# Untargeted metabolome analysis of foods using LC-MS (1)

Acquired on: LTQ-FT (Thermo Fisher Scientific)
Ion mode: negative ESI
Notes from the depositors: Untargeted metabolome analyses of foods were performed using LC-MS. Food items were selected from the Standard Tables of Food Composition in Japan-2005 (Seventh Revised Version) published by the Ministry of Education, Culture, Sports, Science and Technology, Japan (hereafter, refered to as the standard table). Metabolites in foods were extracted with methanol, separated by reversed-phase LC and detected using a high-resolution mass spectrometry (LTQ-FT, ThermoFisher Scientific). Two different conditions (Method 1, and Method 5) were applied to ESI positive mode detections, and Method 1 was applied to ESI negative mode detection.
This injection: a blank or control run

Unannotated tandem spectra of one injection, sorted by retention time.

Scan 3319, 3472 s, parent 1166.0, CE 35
strong (25-100%):
1006.0
medium (5-25%):
1156.9; 1152.2; 1015.0; 906.0

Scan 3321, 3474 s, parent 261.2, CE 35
strong (25-100%):
243.2
weak (0-5%):
245.3

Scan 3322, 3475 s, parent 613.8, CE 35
strong (25-100%):
595.9; 595.1; 570.3; 569.1; 568.1; 567.5; 497.5; 485.6
medium (5-25%):
596.6; 578.3; 575.2; 573.1; 541.2; 412.2; 379.5; 358.3; 263.0; 191.1

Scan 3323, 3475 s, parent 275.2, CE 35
strong (25-100%):
257.1
medium (5-25%):
259.1

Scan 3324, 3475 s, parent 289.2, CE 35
strong (25-100%):
271.3

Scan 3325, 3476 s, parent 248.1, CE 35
strong (25-100%):
230.2
medium (5-25%):
229.1

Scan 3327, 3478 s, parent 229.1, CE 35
strong (25-100%):
213.1; 211.1; 185.2; 169.1
medium (5-25%):
211.9; 193.1; 183.1; 168.1; 113.1; 92.9; 74.9
weak (0-5%):
140.7; 129.0

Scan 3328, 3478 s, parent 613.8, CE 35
strong (25-100%):
605.0; 596.6; 595.9; 595.0; 576.9; 567.1; 565.2; 558.0; 545.5; 526.7; 516.9; 511.4
medium (5-25%):
605.7; 593.5; 568.1; 481.6; 398.0; 328.3

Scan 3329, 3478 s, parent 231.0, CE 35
strong (25-100%):
213.1
medium (5-25%):
215.2; 214.2; 187.1; 185.0; 170.2; 169.1; 150.9
weak (0-5%):
184.1; 87.1

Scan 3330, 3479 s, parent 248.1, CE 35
strong (25-100%):
230.2

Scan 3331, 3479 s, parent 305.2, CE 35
strong (25-100%):
287.3
medium (5-25%):
286.4; 269.2; 261.2; 259.1; 243.2; 227.2; 174.8

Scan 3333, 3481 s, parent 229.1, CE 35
strong (25-100%):
213.2; 211.1; 185.1; 169.1
medium (5-25%):
212.1; 209.2; 183.2; 168.4; 93.0; 74.9
weak (0-5%):
193.1; 167.2; 113.1

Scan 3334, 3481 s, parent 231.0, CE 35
strong (25-100%):
213.2
medium (5-25%):
215.0; 214.3; 212.5; 189.1; 187.1; 186.3; 181.0
weak (0-5%):
184.7

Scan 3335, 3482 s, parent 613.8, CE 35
strong (25-100%):
596.1; 595.2; 590.9; 567.9; 567.3; 555.3
medium (5-25%):
605.0; 604.1; 593.7; 577.9; 538.6; 531.7; 529.3; 476.1; 424.5; 397.3; 391.3; 370.2

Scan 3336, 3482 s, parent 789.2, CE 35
strong (25-100%):
789.1; 771.0
medium (5-25%):
779.6; 772.1; 757.7; 725.1; 722.5; 716.3; 702.1; 677.1; 663.4; 644.4; 612.5; 575.3; 545.9; 478.8; 419.1; 407.2

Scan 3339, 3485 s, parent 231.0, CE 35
strong (25-100%):
214.9; 213.2
medium (5-25%):
194.9; 192.9; 187.1; 186.1; 171.0; 170.1; 92.7; 76.8
weak (0-5%):
151.0; 74.7

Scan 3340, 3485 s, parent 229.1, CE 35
strong (25-100%):
213.1; 212.0; 211.1; 185.1; 169.1
medium (5-25%):
201.1; 199.2; 183.2; 93.0; 74.9
weak (0-5%):
193.2

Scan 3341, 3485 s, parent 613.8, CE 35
strong (25-100%):
607.2; 596.2; 595.1; 590.8; 578.1; 569.7; 568.0; 567.3; 551.2; 545.8; 531.6; 528.0; 525.0; 518.2; 334.1
medium (5-25%):
497.6; 453.3; 429.1

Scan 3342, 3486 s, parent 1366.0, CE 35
strong (25-100%):
1321.0

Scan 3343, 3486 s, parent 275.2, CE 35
strong (25-100%):
257.2

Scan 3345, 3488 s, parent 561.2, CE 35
strong (25-100%):
552.5; 543.0; 515.6
medium (5-25%):
545.2; 529.3; 506.9; 498.0; 476.2; 470.6; 466.3; 465.4; 416.4; 415.2; 413.3; 401.4; 390.1; 363.3; 290.1

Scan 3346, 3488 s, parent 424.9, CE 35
strong (25-100%):
407.2; 378.3; 357.1; 329.2
medium (5-25%):
416.8; 415.5; 406.3; 388.2; 381.4; 379.2; 371.1; 367.2; 295.1; 279.2; 274.3; 263.2; 254.9; 180.1

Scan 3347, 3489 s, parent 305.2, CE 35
strong (25-100%):
287.2
medium (5-25%):
286.3; 269.3; 261.4; 260.0; 259.1; 243.3; 227.4; 175.0
weak (0-5%):
208.8

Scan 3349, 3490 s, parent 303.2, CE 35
strong (25-100%):
285.2
medium (5-25%):
267.3

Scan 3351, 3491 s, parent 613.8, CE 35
strong (25-100%):
614.1; 595.8; 582.6; 569.4; 568.0; 567.1; 564.7; 545.0; 521.0; 508.2; 271.0
medium (5-25%):
596.9; 578.2; 525.8; 517.0; 505.7; 471.2; 469.0

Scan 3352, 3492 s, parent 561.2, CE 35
strong (25-100%):
543.9; 543.3; 542.2; 529.4; 517.7; 516.9; 515.2; 514.5; 499.4; 492.5; 476.4; 472.7; 471.6; 446.4; 375.2; 347.2; 271.2; 256.6

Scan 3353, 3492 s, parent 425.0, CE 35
strong (25-100%):
407.8; 406.9; 395.4; 388.3; 381.3; 379.3; 327.4; 313.2; 309.1
medium (5-25%):
406.0; 361.9; 361.1; 357.4; 353.1; 277.0; 250.3; 237.1; 211.8

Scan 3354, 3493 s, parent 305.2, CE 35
strong (25-100%):
287.3
medium (5-25%):
286.7; 269.2; 261.0; 259.5; 243.1; 227.2; 213.4; 174.9
weak (0-5%):
192.0

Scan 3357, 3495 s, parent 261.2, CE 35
strong (25-100%):
243.2

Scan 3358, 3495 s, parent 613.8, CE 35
strong (25-100%):
605.1; 595.9; 595.1; 591.9; 586.3; 573.1; 569.2; 567.8; 556.3; 546.2; 516.9; 465.1; 456.2; 368.1; 364.1
medium (5-25%):
563.3; 518.3; 293.0

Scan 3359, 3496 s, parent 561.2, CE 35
strong (25-100%):
544.9; 543.3; 524.6; 515.6; 489.9; 420.3
medium (5-25%):
547.2; 529.9; 523.3; 503.3; 497.2; 493.4; 479.2; 465.2; 445.7; 424.0; 395.4; 354.6

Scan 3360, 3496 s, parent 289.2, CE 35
strong (25-100%):
271.2

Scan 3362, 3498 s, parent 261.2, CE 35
strong (25-100%):
243.1
medium (5-25%):
215.0

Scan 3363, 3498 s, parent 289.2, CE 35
strong (25-100%):
271.2
weak (0-5%):
245.0

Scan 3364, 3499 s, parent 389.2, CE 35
strong (25-100%):
371.3
medium (5-25%):
373.5; 372.8; 371.9; 370.6; 355.2; 353.3; 351.0; 345.2; 344.2; 343.1; 329.1; 301.3; 293.1; 255.3; 227.4
weak (0-5%):
316.3; 315.3

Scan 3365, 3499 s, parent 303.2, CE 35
strong (25-100%):
285.2
medium (5-25%):
267.2

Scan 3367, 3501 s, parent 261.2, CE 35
strong (25-100%):
243.2

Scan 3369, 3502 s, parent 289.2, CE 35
strong (25-100%):
271.3
medium (5-25%):
273.3

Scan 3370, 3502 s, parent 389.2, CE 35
strong (25-100%):
371.2
medium (5-25%):
353.3; 352.4; 346.1; 345.1; 343.1; 342.2; 329.1; 327.5; 315.0; 292.9; 253.1; 219.2
weak (0-5%):
370.3; 354.2; 271.1

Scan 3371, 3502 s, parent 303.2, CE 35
strong (25-100%):
285.2
medium (5-25%):
267.2

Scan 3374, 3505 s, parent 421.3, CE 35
strong (25-100%):
404.0; 403.1; 377.1; 359.8; 357.3; 339.4; 325.3
medium (5-25%):
394.9; 391.3; 385.2; 378.0; 364.8; 363.3; 346.9; 336.0; 335.3; 307.2; 175.2

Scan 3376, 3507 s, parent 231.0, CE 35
strong (25-100%):
213.2; 212.3; 186.9; 185.0; 171.0; 133.1
medium (5-25%):
231.2; 214.9; 195.0; 174.9; 173.0; 151.2; 141.3

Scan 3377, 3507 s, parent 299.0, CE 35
strong (25-100%):
283.0
medium (5-25%):
281.2; 255.1
weak (0-5%):
252.9

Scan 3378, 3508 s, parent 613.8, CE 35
strong (25-100%):
599.0; 596.4; 595.7; 594.8; 594.0; 577.8; 570.3; 568.2; 567.5; 537.2; 481.5; 368.2
medium (5-25%):
569.3; 556.4; 510.3; 477.7; 393.3; 267.2

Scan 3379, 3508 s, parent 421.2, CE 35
strong (25-100%):
403.1; 393.1; 386.2; 378.0; 375.2
medium (5-25%):
406.9; 404.2; 384.1; 380.0; 379.3; 357.3; 339.5; 324.9; 292.8; 254.2; 219.9; 208.2; 205.1

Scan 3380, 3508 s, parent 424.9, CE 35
strong (25-100%):
407.1; 406.3; 389.1; 380.4; 379.3; 363.5; 347.6; 296.2
medium (5-25%):
416.9; 396.9; 391.1; 371.3; 365.2; 364.3; 362.2; 339.3; 311.5; 254.3

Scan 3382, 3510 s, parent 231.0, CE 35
strong (25-100%):
213.3; 203.0; 193.1; 187.1; 185.0; 169.0
medium (5-25%):
230.9; 215.2; 202.2; 201.2; 194.8; 189.4; 178.6; 170.9; 167.1; 151.3; 143.1; 95.1

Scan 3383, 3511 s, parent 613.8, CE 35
strong (25-100%):
605.0; 597.9; 595.7; 594.9; 571.6; 570.3; 567.9; 567.2; 553.1; 525.1; 523.2; 517.6
medium (5-25%):
587.0; 578.2; 569.2; 486.5; 403.6; 352.0

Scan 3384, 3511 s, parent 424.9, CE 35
strong (25-100%):
407.1; 400.0; 392.4; 378.6; 365.4; 363.3; 356.9; 353.3; 351.9; 329.3; 321.2; 269.4
medium (5-25%):
402.2; 388.0; 345.4; 327.0; 297.4; 236.9

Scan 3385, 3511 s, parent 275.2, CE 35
strong (25-100%):
257.2

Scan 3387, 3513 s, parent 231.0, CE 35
strong (25-100%):
213.1; 195.3
medium (5-25%):
203.0; 190.8; 186.9; 184.9; 171.1; 151.2
weak (0-5%):
214.4

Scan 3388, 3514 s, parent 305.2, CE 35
strong (25-100%):
287.1
medium (5-25%):
269.2; 243.3; 227.2
weak (0-5%):
175.0

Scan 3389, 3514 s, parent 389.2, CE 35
strong (25-100%):
372.1; 371.2; 353.2; 344.9; 343.1
medium (5-25%):
370.5; 355.3; 351.7; 347.0; 345.9; 329.3; 318.3; 315.3; 305.3; 302.5; 297.3; 292.9; 234.8

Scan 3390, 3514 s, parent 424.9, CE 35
strong (25-100%):
415.4; 411.1; 407.8; 407.1; 388.4; 379.2; 362.1; 334.2; 320.1; 318.4; 254.3; 247.9
medium (5-25%):
387.4; 381.3; 378.3; 353.2; 329.6; 282.9

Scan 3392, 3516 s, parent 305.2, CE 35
strong (25-100%):
287.3
medium (5-25%):
269.0; 261.1; 243.3
weak (0-5%):
174.9

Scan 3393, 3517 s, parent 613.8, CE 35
strong (25-100%):
595.9; 591.1; 573.2; 570.0; 568.0; 567.2; 545.1; 355.2
medium (5-25%):
604.0; 592.7; 582.5; 561.6; 557.8; 556.9; 556.3; 542.2; 517.5; 477.2

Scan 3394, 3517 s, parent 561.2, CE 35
strong (25-100%):
542.8; 537.8; 515.0
medium (5-25%):
552.0; 543.6; 538.6; 517.5; 515.8; 507.3; 499.9; 492.6; 466.2; 451.6; 411.4; 328.8; 313.1; 311.3; 276.3

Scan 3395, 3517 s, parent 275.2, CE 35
strong (25-100%):
257.2

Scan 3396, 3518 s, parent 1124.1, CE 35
strong (25-100%):
1105.7; 1096.8

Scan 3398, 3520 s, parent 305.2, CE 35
strong (25-100%):
287.1
medium (5-25%):
243.2; 227.2
weak (0-5%):
269.0

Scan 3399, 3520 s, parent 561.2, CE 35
strong (25-100%):
553.0; 543.9; 542.8; 537.7; 531.8; 517.4; 515.6; 511.2; 503.7; 497.1; 477.1
medium (5-25%):
544.6; 538.7; 489.6; 447.6; 425.4; 286.3; 199.3

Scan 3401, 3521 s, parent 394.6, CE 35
strong (25-100%):
377.3; 359.2; 358.2
medium (5-25%):
385.8; 376.2; 367.7; 367.1; 363.1; 350.2; 349.0; 348.0; 335.6; 331.7; 313.0; 267.8; 224.2
weak (0-5%):
366.3

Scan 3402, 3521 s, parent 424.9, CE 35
strong (25-100%):
407.3; 406.4; 380.9; 379.4; 269.0
medium (5-25%):
389.1; 388.1; 381.6; 378.3; 363.5; 361.0; 352.3; 351.2; 343.0; 329.4; 294.8; 280.9; 176.0

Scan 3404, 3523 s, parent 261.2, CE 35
strong (25-100%):
243.1

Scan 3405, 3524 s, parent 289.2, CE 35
strong (25-100%):
271.2

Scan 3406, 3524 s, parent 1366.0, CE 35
strong (25-100%):
1273.5; 1205.8; 904.0
medium (5-25%):
1350.5

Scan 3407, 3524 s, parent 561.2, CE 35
strong (25-100%):
543.3; 542.7; 488.8; 472.1; 457.2
medium (5-25%):
526.4; 525.1; 524.2; 517.3; 514.7; 500.9; 498.2; 495.9; 490.1; 479.8; 344.8; 336.4; 166.8

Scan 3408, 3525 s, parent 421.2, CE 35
strong (25-100%):
403.2; 401.5; 385.1; 375.6; 374.6; 357.1; 349.2; 325.3; 271.0
medium (5-25%):
406.2; 384.1; 377.1; 364.1; 358.4; 353.1; 285.3; 277.2; 261.3

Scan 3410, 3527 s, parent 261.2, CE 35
strong (25-100%):
243.2
medium (5-25%):
215.0

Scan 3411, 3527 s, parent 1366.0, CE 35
strong (25-100%):
1339.3; 1206.1
medium (5-25%):
1304.9; 793.2; 744.4

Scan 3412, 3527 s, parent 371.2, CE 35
strong (25-100%):
353.2
medium (5-25%):
354.3; 335.3; 327.2; 325.2; 311.0; 277.4; 276.2; 275.0
weak (0-5%):
309.2

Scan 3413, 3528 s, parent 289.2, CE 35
strong (25-100%):
271.2
medium (5-25%):
245.0

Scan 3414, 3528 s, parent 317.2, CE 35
strong (25-100%):
299.2
medium (5-25%):
281.3; 273.0

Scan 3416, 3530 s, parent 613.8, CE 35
strong (25-100%):
605.6; 596.2; 595.1; 556.6; 545.1; 528.0; 482.2
medium (5-25%):
597.1; 592.7; 581.6; 577.1; 566.8; 550.2; 525.8; 492.3; 440.4; 383.0; 207.2
